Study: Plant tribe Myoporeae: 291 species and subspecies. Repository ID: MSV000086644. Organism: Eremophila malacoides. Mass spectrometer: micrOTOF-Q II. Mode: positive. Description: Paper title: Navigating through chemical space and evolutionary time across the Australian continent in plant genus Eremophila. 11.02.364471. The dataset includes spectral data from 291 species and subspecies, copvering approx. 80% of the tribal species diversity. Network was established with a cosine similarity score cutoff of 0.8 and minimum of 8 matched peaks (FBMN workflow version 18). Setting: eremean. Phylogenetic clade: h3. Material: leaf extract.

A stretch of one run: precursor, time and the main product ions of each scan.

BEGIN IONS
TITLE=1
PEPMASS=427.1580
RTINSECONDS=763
181.0826 79
188.0840 247
204.0758 74
209.0794 248
219.1022 999
220.1061 140
328.1283 380
329.1327 154
344.1252 195
345.1273 54
359.1495 407
360.1458 114
365.1353 93
366.1431 75
END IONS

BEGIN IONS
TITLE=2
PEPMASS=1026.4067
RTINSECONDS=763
181.0855 187
209.0801 51
219.1064 63
249.1107 52
277.1075 94
359.1500 403
360.1552 107
427.1767 849
428.1771 219
445.1858 999
446.1849 241
447.1946 40
END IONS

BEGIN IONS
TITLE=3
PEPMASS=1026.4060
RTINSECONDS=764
181.0863 187
209.0827 50
219.1035 70
249.1108 89
277.1015 85
359.1495 434
360.1510 80
427.1732 757
428.1774 220
445.1850 999
446.1929 231
447.1925 47
END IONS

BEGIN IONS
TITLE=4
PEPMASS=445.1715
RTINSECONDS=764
181.0855 999
182.0886 101
195.0660 198
209.0807 436
210.0831 55
219.1032 169
221.0804 43
328.1280 54
359.1471 104
368.1602 40
399.1808 52
409.1643 61
427.1730 65
END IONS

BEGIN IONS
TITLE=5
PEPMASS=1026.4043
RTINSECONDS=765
181.0867 137
209.0796 66
219.1038 81
249.1100 42
277.1143 44
344.1187 41
359.1493 428
360.1522 79
427.1754 732
428.1793 158
445.1846 999
446.1923 241
447.1930 57
END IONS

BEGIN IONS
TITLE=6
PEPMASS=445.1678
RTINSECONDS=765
181.0855 999
182.0892 89
195.0662 189
209.0800 481
210.0842 67
219.1017 213
328.1301 60
359.1489 113
399.1752 48
409.1650 53
427.1743 73
END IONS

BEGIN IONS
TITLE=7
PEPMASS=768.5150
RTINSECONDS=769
305.1805 45
376.2578 999
377.2620 287
393.2900 842
394.2843 146
END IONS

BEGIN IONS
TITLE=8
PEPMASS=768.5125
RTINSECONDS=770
376.2580 999
377.2644 303
378.2569 49
393.2853 833
394.2835 170
395.2917 63
END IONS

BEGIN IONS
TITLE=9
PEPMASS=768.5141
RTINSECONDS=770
376.2593 999
377.2619 219
393.2835 563
394.2872 131
END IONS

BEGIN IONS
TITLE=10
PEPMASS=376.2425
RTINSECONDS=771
125.0707 56
209.1295 328
210.1152 72
210.1472 89
218.1193 80
219.1138 100
275.1723 185
292.2002 648
293.1864 860
294.1866 133
295.2015 48
302.1844 999
303.1883 199
358.2453 212
END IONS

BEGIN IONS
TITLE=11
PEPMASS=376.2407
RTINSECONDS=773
126.0475 57
209.1269 362
210.1153 75
218.1383 52
219.1124 47
275.1866 124
292.2003 632
293.1839 732
294.1917 52
302.1890 999
303.1912 122
358.2554 180
END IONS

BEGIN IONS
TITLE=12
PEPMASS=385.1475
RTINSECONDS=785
136.0549 59
151.0745 284
165.0513 79
179.0691 999
179.1616 46
180.0696 116
189.0895 107
217.0919 57
308.1437 63
320.0940 47
339.1618 62
340.1693 46
349.1505 61
367.1487 64
END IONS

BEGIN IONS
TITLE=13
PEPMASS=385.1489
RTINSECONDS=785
136.0562 41
149.0957 42
151.0746 415
152.0772 59
179.0708 999
180.0691 176
189.0925 41
191.0684 64
217.0845 84
308.1490 74
335.1219 53
339.1585 57
349.1488 76
367.1684 109
END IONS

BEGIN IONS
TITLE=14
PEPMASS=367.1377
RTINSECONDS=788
69.0327 85
137.0978 69
151.0856 80
179.0747 82
189.0925 67
275.1010 82
290.0963 65
299.1213 55
305.1182 999
306.1237 353
307.1219 52
308.1338 85
337.1514 134
338.1574 55
END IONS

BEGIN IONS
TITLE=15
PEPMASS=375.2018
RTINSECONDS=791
67.0584 223
83.0492 519
95.0478 999
119.0868 232
189.1223 189
191.1505 509
201.1253 446
209.1252 402
219.1329 242
292.1936 405
302.1902 232
315.1962 258
316.2090 189
358.2569 232
END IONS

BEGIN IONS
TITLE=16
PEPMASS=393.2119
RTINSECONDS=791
67.0518 53
95.0499 141
133.0981 87
175.1543 105
191.1451 53
192.1728 52
201.1258 261
209.1461 68
219.1359 171
255.1603 99
297.1718 117
302.1826 62
376.2583 999
377.2666 312
END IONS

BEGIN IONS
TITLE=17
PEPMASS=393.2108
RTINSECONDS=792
95.0492 233
119.0851 81
133.1013 177
191.1443 229
201.1280 244
219.1383 273
220.1436 84
237.1479 91
255.1555 98
297.1698 295
315.1926 81
376.2603 999
377.2618 258
378.2553 75
END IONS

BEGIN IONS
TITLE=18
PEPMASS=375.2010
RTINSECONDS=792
67.0542 292
83.0472 714
95.0481 999
113.0926 180
133.1004 153
191.1435 352
201.1271 476
202.1300 172
269.1886 131
269.2250 120
287.1996 137
293.1852 141
297.1949 122
315.1938 275
END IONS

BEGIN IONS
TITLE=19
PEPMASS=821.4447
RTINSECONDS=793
113.0957 193
201.1287 147
297.1747 512
309.1668 183
315.1889 214
316.1819 78
333.2099 238
357.2075 153
375.2157 999
375.3239 78
376.2191 234
393.2226 489
394.2283 160
411.2355 74
END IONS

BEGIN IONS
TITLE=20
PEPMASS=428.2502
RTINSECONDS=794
95.0497 505
95.0868 255
113.0968 403
119.0852 251
133.0998 251
175.1481 286
191.1418 537
201.1266 999
219.1362 431
237.1494 501
269.1833 234
297.1747 895
315.1975 453
375.2156 475
END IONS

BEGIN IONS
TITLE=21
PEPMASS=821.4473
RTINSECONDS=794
113.0955 243
175.1475 146
201.1316 105
297.1754 382
298.1791 105
309.1656 281
315.1965 207
316.1958 95
333.2025 257
357.2074 148
375.2129 999
376.2209 290
393.2242 576
394.2209 107
END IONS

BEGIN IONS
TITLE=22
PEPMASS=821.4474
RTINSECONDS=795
113.0962 250
163.1083 83
175.1472 126
201.1307 110
297.1746 576
298.1771 92
309.1690 162
315.1897 497
333.2086 208
357.2072 142
375.2150 999
376.2194 254
393.2255 546
394.2410 76
END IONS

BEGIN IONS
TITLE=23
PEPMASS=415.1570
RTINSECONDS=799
151.0751 282
152.0789 96
165.0550 76
176.0798 96
177.0943 102
181.0915 126
205.0874 90
209.0800 999
210.0803 72
338.1512 72
366.1666 88
369.1734 84
370.1713 83
397.1572 102
END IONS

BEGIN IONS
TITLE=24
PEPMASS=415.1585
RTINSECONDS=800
151.0762 295
179.0765 86
181.0869 88
191.0688 83
195.0603 63
201.0951 78
209.0812 999
210.0879 185
338.1538 76
339.1562 65
366.1396 91
369.1549 141
397.1542 170
398.1627 69
END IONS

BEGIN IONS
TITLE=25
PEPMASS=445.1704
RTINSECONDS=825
181.0838 999
182.0903 108
195.0646 202
209.0804 472
210.0852 67
219.1003 179
249.1045 68
259.1079 90
328.1307 79
344.1223 79
359.1506 117
361.0889 67
427.1693 74
429.1931 82
END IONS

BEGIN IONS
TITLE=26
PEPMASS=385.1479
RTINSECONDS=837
136.0611 78
151.0330 57
151.0758 356
177.0882 69
179.0686 999
180.0707 128
201.0921 63
293.1120 53
324.1318 57
334.1144 56
339.1475 62
349.1731 50
367.1522 57
END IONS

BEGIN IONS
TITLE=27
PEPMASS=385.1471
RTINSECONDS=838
103.0439 48
136.0502 72
151.0749 427
153.1138 63
163.0736 55
179.0700 999
180.0740 82
191.0643 47
217.0829 78
321.1544 46
339.1472 120
349.1784 87
367.1666 60
368.1402 47
END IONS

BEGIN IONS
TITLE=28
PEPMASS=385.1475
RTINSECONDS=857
151.0732 448
152.0734 59
165.0524 66
175.0655 43
179.0707 999
180.0719 192
189.0845 56
191.0661 122
217.0878 94
229.0836 43
308.1311 44
339.1508 148
349.1512 48
367.1573 69
END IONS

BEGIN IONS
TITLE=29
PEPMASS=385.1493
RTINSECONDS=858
151.0748 427
165.0517 45
179.0696 999
180.0728 113
308.1444 43
339.1598 117
349.1399 43
END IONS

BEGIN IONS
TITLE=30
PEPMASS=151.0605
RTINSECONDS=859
77.0383 154
78.0457 138
79.0550 147
80.0626 75
89.0370 218
90.0464 178
91.0513 110
93.0331 195
105.0341 141
106.0409 177
107.0481 999
108.0550 199
135.0433 314
136.0495 61
END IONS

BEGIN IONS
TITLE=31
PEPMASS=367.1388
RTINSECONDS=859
179.0705 44
189.0909 47
275.1050 44
284.1015 56
299.1222 49
305.1159 999
306.1201 506
307.1335 59
322.1136 41
337.1443 110
END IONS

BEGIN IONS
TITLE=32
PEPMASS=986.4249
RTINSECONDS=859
151.0756 140
219.1011 999
220.1026 149
247.0946 65
367.1543 62
385.1673 160
386.1708 57
END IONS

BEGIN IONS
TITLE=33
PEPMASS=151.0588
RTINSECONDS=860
77.0384 176
78.0457 236
79.0530 201
80.0607 61
89.0378 172
90.0456 216
91.0540 166
93.0347 56
94.0422 53
105.0327 253
106.0400 208
107.0491 999
108.0545 247
135.0424 227
END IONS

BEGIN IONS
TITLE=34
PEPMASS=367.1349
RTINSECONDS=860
189.0905 66
275.1082 41
284.1093 50
305.1182 999
306.1241 345
307.1227 72
337.1401 117
END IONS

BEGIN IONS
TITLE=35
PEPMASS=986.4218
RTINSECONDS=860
151.0749 136
219.1013 999
220.1048 157
337.1465 49
367.1488 41
384.1824 45
385.1624 158
END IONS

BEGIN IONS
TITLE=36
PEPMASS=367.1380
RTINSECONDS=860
179.0690 62
275.1057 51
284.1043 54
305.1162 999
306.1205 316
307.1216 57
322.1184 50
337.1401 110
338.1396 44
END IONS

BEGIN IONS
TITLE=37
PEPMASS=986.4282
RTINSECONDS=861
151.0743 124
219.1012 999
220.1067 157
367.1583 43
385.1639 199
END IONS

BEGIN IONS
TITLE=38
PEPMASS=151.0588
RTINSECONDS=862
77.0361 290
78.0455 339
79.0523 197
80.0616 95
89.0370 90
90.0480 257
91.0555 184
92.0621 53
105.0381 237
106.0405 204
107.0483 999
108.0535 248
135.0429 195
END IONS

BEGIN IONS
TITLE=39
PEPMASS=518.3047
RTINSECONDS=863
104.1062 838
149.1009 70
184.0698 999
185.0718 72
236.0501 54
467.3347 72
500.2956 85
END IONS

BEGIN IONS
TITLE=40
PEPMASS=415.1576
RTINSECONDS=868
119.0827 68
151.0746 303
152.0767 59
181.0857 176
191.0651 90
195.0626 86
205.0767 71
209.0788 999
210.0776 74
229.0845 67
366.1441 140
369.1714 186
379.1569 145
397.1543 78
END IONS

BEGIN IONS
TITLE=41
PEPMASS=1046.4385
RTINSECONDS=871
143.8248 61
163.9373 57
181.0994 82
247.1992 62
249.1104 999
250.1144 60
329.1297 170
367.1527 56
397.1677 223
414.1761 68
415.1739 343
415.2454 129
416.1866 198
432.1956 87
END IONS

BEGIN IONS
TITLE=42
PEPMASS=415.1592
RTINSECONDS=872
151.0744 263
179.0648 79
181.0857 220
191.0704 60
195.0601 97
205.0875 86
209.0796 999
210.0812 85
336.1266 53
366.1399 77
367.1596 59
369.1714 106
379.1581 70
397.1609 85
END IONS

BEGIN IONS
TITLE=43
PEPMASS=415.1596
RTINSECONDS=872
151.0744 375
152.0774 59
181.0847 228
191.0691 127
195.0623 67
209.0810 999
210.0819 140
229.0829 58
338.1486 78
348.1221 50
369.1696 131
370.1814 67
379.1526 72
397.1624 99
END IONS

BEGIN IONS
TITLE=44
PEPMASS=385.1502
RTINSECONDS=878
136.0517 72
151.0736 630
152.0773 51
179.0703 999
180.0737 67
305.1266 50
339.1977 67
340.1636 53
349.1453 107
367.1711 87
END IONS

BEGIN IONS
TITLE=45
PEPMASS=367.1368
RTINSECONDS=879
189.0882 135
263.0858 56
275.0980 142
284.1023 61
290.1033 52
299.1292 97
305.1164 999
306.1205 338
337.1381 127
337.1839 57
338.0981 53
END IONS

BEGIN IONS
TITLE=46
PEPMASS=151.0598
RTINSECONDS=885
65.0343 64
77.0400 141
78.0439 173
79.0550 283
80.0659 61
89.0385 155
90.0439 132
91.0517 161
105.0337 186
106.0398 229
107.0495 999
108.0561 290
118.0502 73
135.0447 362
END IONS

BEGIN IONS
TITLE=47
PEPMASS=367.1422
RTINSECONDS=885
189.0918 43
275.1050 54
284.1059 55
291.1012 62
299.1241 51
305.1185 999
306.1263 499
307.1308 64
337.1364 118
END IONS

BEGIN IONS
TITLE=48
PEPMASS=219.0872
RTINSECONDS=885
81.0328 185
107.0467 104
108.0553 95
151.0759 999
152.0760 82
END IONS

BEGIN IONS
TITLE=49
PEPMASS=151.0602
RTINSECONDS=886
65.0395 50
77.0380 74
78.0440 148
79.0542 174
80.0602 68
89.0396 95
90.0487 105
91.0536 132
93.0331 55
105.0366 144
106.0406 132
107.0490 999
108.0561 204
135.0422 234
END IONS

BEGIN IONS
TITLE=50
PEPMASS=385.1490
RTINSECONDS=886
151.0756 398
179.0705 999
180.0738 108
189.0907 65
191.0729 56
217.0855 42
308.1310 50
339.1594 95
349.1434 45
367.1517 45
END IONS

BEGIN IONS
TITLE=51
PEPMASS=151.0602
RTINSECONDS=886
77.0380 144
78.0456 153
79.0530 217
80.0613 63
89.0399 72
90.0458 146
91.0520 197
93.0329 68
105.0335 251
106.0416 96
107.0480 999
108.0553 233
118.0384 63
135.0426 176
END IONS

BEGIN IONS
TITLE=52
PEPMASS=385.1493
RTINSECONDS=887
151.0747 389
179.0698 999
180.0738 114
308.1400 46
339.1581 95
349.1473 52
END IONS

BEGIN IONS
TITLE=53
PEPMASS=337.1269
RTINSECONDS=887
261.0891 117
262.0931 90
275.1020 147
290.0925 64
291.1040 77
291.1659 48
305.1150 999
306.1198 523
307.1219 128
END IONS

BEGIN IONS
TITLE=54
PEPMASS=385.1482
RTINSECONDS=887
151.0753 387
165.0547 63
179.0699 999
180.0731 140
189.0912 49
217.0849 52
308.1444 43
339.1567 76
349.1414 63
367.1532 47
END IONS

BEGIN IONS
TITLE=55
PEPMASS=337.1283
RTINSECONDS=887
261.0892 49
275.1070 107
290.0906 77
291.0980 103
305.1141 999
306.1233 332
307.1237 73
END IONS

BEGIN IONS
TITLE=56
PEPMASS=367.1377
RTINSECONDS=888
189.0894 51
275.1047 72
284.1016 44
299.1279 44
305.1164 999
306.1209 385
307.1217 63
337.1439 102
END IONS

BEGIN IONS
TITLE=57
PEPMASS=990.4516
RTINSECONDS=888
151.0750 114
219.1009 999
220.1055 149
247.0980 48
367.1511 45
385.1636 164
END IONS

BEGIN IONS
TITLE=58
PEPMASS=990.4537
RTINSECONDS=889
151.0765 90
219.1013 999
220.1048 143
299.1245 42
385.1616 155
END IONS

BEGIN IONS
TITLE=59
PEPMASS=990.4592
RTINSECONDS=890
151.0742 144
219.1010 999
220.1040 144
247.0977 80
367.1545 42
385.1632 202
386.1628 57
END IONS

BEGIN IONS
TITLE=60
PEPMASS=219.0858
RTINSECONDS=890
81.0326 95
107.0475 113
151.0754 999
152.0785 118
END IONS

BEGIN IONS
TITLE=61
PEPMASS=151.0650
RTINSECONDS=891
66.0442 48
77.0394 45
78.0452 126
79.0548 142
80.0602 52
89.0384 116
90.0457 209
91.0526 100
105.0358 252
106.0391 170
107.0489 999
108.0566 222
135.0454 189
END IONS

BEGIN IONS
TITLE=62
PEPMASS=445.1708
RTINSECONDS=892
81.0330 77
181.0859 999
182.0890 145
195.0627 263
195.1059 99
205.0775 77
209.0793 314
219.1025 379
221.0807 85
328.1346 90
359.1412 135
396.1543 103
399.1739 122
427.1795 114
END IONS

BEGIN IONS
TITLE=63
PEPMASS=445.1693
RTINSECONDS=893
167.0742 93
181.0852 999
182.1220 64
195.0646 146
209.0813 616
219.1014 158
220.0981 85
259.1360 77
328.1267 81
368.1505 65
369.1580 66
396.1519 65
397.1512 78
428.1679 67
END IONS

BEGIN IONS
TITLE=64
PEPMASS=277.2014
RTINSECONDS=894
67.0515 220
69.0686 123
79.0533 677
81.0691 260
91.0538 319
93.0693 999
94.0731 89
95.0854 228
105.0717 83
107.0857 258
121.1011 286
133.1033 78
135.1155 214
149.1354 115
END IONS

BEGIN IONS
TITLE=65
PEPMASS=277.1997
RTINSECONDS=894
67.0550 182
69.0707 130
79.0526 999
81.0694 275
91.0575 134
93.0710 790
94.0729 154
95.0867 210
107.0856 432
109.1015 116
119.0852 115
121.1007 345
133.1009 112
135.1176 314
END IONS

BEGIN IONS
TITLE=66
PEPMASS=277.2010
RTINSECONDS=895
67.0520 230
69.0676 69
77.0375 150
79.0544 555
81.0694 247
91.0526 222
93.0695 999
95.0863 174
105.0677 201
107.0855 272
109.1015 86
119.0872 69
121.1003 266
135.1142 270
END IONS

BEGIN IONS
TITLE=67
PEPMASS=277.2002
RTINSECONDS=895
67.0536 230
69.0704 173
77.0361 100
79.0537 749
81.0711 183
91.0564 193
93.0699 999
94.0730 82
95.0848 158
105.0676 111
107.0845 365
109.1021 92
121.1026 227
135.1148 142
END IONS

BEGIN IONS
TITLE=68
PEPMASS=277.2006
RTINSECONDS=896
67.0530 220
69.0704 183
79.0533 554
81.0701 188
91.0537 446
93.0697 999
94.0726 104
95.0858 252
105.0683 141
107.0854 395
109.1012 123
119.0844 228
121.0992 211
135.1177 325
END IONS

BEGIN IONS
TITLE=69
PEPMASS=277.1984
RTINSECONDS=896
67.0524 198
69.0689 153
77.0361 180
79.0537 775
81.0699 324
91.0530 257
93.0701 999
95.0841 262
107.0892 349
109.1001 153
119.0854 137
121.1001 367
133.0992 228
135.1171 188
END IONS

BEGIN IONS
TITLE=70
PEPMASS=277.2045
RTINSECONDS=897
67.0536 197
77.0362 135
79.0537 518
80.0567 84
81.0706 274
83.0852 88
91.0550 208
93.0697 999
95.0849 199
107.0838 371
109.1014 110
121.0998 285
133.1020 86
135.1157 164
END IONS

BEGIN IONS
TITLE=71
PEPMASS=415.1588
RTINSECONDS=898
151.0756 405
179.0772 73
181.0871 178
191.0715 99
195.0659 59
209.0798 999
210.0846 167
211.0864 59
338.1613 94
365.1385 53
366.1420 88
369.1741 154
397.1707 134
398.1700 75
END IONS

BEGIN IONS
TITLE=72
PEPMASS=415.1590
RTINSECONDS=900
151.0756 391
179.0727 88
181.0838 197
191.0694 97
195.0635 70
205.0876 49
209.0809 999
210.0825 142
338.1545 96
366.1492 47
367.1544 66
369.1659 119
379.1559 52
397.1601 85
END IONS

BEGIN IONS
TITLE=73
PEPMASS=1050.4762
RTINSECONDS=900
249.1102 999
250.1148 132
329.1342 135
367.1573 43
397.1620 160
415.1750 241
416.1784 113
END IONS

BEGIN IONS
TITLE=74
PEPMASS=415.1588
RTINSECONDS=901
151.0752 364
179.0702 89
181.0851 138
191.0704 86
195.0653 52
205.0895 63
209.0804 999
210.0858 90
338.1578 61
366.1520 44
369.1729 85
379.1506 55
397.1660 93
END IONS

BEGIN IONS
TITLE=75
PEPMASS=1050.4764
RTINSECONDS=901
249.1119 999
250.1152 144
329.1412 118
397.1642 148
398.1680 49
415.1763 381
416.1736 91
END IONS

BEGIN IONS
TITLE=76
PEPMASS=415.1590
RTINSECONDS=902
151.0759 282
166.0605 49
179.0717 88
181.0849 151
191.0699 74
195.0637 55
205.0871 55
209.0795 999
210.0830 107
338.1490 83
366.1472 40
369.1698 96
379.1568 43
397.1619 98
END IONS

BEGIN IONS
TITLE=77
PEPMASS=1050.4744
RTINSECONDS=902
249.1117 999
250.1129 177
329.1390 164
367.1480 43
397.1640 205
398.1642 67
415.1762 450
416.1771 115
END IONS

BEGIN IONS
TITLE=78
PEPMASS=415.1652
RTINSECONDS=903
151.0759 343
152.0791 65
166.0605 57
181.0843 132
191.0722 112
195.0612 108
205.0857 77
209.0791 999
210.0840 127
338.1538 70
366.1441 67
369.1731 109
379.1502 59
397.1685 95
END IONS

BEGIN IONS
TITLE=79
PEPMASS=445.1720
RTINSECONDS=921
181.0868 999
182.0931 76
195.0634 142
209.0799 562
219.1050 206
249.1086 72
328.1311 111
344.1161 82
359.1509 111
366.1343 71
368.1628 86
396.1692 82
399.1775 79
427.1660 111
END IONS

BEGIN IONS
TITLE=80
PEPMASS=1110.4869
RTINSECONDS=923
181.0905 101
182.0881 62
250.1336 55
277.1061 67
359.1513 340
360.1462 146
383.1775 70
427.1720 770
428.1783 208
445.1823 999
446.1906 273
447.1985 66
867.5810 55
886.4837 63
END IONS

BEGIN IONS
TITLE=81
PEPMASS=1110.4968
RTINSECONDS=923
181.0880 165
209.0767 67
209.1462 42
247.0886 53
277.1067 107
359.1523 301
360.1498 51
383.1674 43
427.1752 710
428.1826 144
445.1824 999
446.1984 190
447.1898 156
857.1170 50
END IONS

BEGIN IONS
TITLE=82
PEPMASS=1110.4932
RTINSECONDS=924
181.0891 97
209.0723 49
219.1048 69
277.1035 83
359.1473 319
360.1552 71
427.1726 660
427.3129 69
428.1813 214
428.2585 67
445.1840 999
446.1813 291
447.1980 75
564.2743 51
END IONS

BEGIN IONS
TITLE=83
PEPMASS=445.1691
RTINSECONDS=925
166.0602 44
181.0852 999
182.0880 122
195.0650 167
209.0798 472
210.0830 55
219.1020 248
221.0782 57
259.0974 59
344.1223 45
359.1491 109
427.1771 86
END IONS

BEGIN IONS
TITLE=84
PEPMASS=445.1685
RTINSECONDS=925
181.0858 999
182.0853 100
195.0641 183
209.0812 434
210.0825 57
219.0996 216
221.0843 44
259.0964 50
328.1302 57
344.1251 58
359.1508 56
399.1764 59
427.1767 79
428.1720 45
END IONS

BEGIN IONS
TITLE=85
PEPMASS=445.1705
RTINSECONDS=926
181.0865 999
182.0889 101
188.0852 59
195.0638 209
209.0817 457
210.0867 48
219.1031 184
249.1192 69
359.1472 82
360.1498 77
382.1525 46
409.1778 93
427.1648 60
445.1716 51
END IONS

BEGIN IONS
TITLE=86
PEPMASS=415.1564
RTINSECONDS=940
151.0743 231
166.0606 97
179.0837 72
181.0787 64
191.0741 115
201.0889 58
209.0793 999
210.0770 84
217.1064 65
229.0764 74
338.1468 119
366.1391 65
379.1515 85
397.1724 74
END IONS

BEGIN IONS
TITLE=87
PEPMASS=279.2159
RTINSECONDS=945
67.0530 588
68.0530 56
69.0681 85
79.0533 77
81.0691 999
91.0550 71
93.0684 84
95.0858 791
96.0877 88
105.0794 62
107.0867 118
109.1056 105
121.1019 123
131.0822 80
END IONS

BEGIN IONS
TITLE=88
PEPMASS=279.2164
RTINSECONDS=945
67.0543 954
68.0553 85
79.0534 152
81.0697 999
93.0701 66
95.0860 962
96.0878 61
107.0852 152
109.1002 259
119.0791 66
121.1037 73
123.1173 102
135.1173 61
137.1300 63
END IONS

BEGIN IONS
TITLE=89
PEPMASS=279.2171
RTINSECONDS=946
67.0540 666
79.0553 118
81.0693 999
91.0540 47
93.0754 70
95.0852 657
97.0985 56
107.0877 45
108.0841 45
109.1011 186
119.0819 97
121.0991 56
123.1196 55
135.1138 65
END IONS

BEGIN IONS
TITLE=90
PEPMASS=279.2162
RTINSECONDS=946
67.0544 894
69.0708 59
79.0531 125
81.0691 999
82.0751 64
83.0868 87
93.0720 94
95.0849 715
96.0888 63
109.0992 300
121.1045 69
123.1174 67
137.1337 60
159.1149 75
END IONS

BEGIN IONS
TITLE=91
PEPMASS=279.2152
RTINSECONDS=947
67.0536 776
68.0575 72
79.0533 242
81.0687 999
83.0853 76
91.0534 78
93.0700 103
95.0854 611
96.0883 127
107.0859 87
109.1006 270
121.0999 109
123.1175 137
145.1034 77
END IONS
